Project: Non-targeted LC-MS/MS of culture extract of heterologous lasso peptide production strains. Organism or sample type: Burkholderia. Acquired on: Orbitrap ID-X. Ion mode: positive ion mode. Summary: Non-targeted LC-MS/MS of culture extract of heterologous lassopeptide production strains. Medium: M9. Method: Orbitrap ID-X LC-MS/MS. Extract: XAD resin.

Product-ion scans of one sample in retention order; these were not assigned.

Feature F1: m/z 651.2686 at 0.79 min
m/e	I(rel)
375.1753	16
387.1748	28
455.1624	32
479.2693	100
491.2690	13
547.2564	39
555.2855	40
559.2558	13
597.2364	40
651.2676	78

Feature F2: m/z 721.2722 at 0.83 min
m/e	I(rel)
86.0612	5
89.1086	8
131.0836	7
159.0791	6
247.1812	8
272.0931	5
334.2149	10
359.1265	5
465.2392	17
623.3119	100

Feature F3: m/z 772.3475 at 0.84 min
m/e	I(rel)
89.1072	4
131.0815	5
150.0550	7
159.0765	5
247.1768	7
272.0883	4
334.2089	8
465.2308	15
623.2988	100
772.3435	10

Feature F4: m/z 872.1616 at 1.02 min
m/e	I(rel)
339.0171	7
427.1184	8
444.1429	17
457.1270	100
457.1938	6
458.1334	7
518.1437	40
584.1996	11
658.2070	9
676.2128	71

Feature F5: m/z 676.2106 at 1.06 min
m/e	I(rel)
254.0229	12
256.0752	12
272.0337	13
311.0809	11
414.1086	32
445.1466	20
457.1271	35
458.1300	100
519.1465	12
585.2056	16

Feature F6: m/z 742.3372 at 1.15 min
m/e	I(rel)
150.0575	6
159.0792	5
199.1590	6
200.1431	10
272.0931	6
287.1776	5
304.2038	7
435.2296	14
576.2748	9
593.3008	100

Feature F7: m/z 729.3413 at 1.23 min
m/e	I(rel)
89.1085	12
150.0572	10
159.0788	6
191.0694	8
204.1741	7
219.0650	8
272.0930	6
291.2083	7
422.2338	14
580.3051	100

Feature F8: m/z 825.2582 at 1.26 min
m/e	I(rel)
283.1224	32
414.1082	12
427.1154	10
444.1415	17
457.1248	100
518.1411	34
563.2212	10
584.1995	13
676.2095	25
825.2555	13

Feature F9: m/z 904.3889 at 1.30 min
m/e	I(rel)
150.0924	19
167.1192	18
325.1904	8
412.2242	12
543.2461	11
623.3059	12
701.3169	100
755.3489	43
850.3642	10
904.3978	15

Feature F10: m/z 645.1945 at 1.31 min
m/e	I(rel)
81.0447	2
122.0714	14
123.0795	2
139.0979	2
144.0480	14
253.1132	2
265.1131	26
283.0916	1
283.1238	100
363.0814	1

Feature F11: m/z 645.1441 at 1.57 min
m/e	I(rel)
122.0714	8
144.0527	14
237.1209	12
265.1116	46
283.1224	74
287.0940	13
305.1051	10
334.1736	100
356.1912	8
385.0612	14

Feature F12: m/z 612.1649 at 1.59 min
m/e	I(rel)
122.0714	1
136.0619	8
139.0979	2
232.0837	1
250.0943	12
265.1128	13
283.0668	1
283.0917	1
283.1235	100
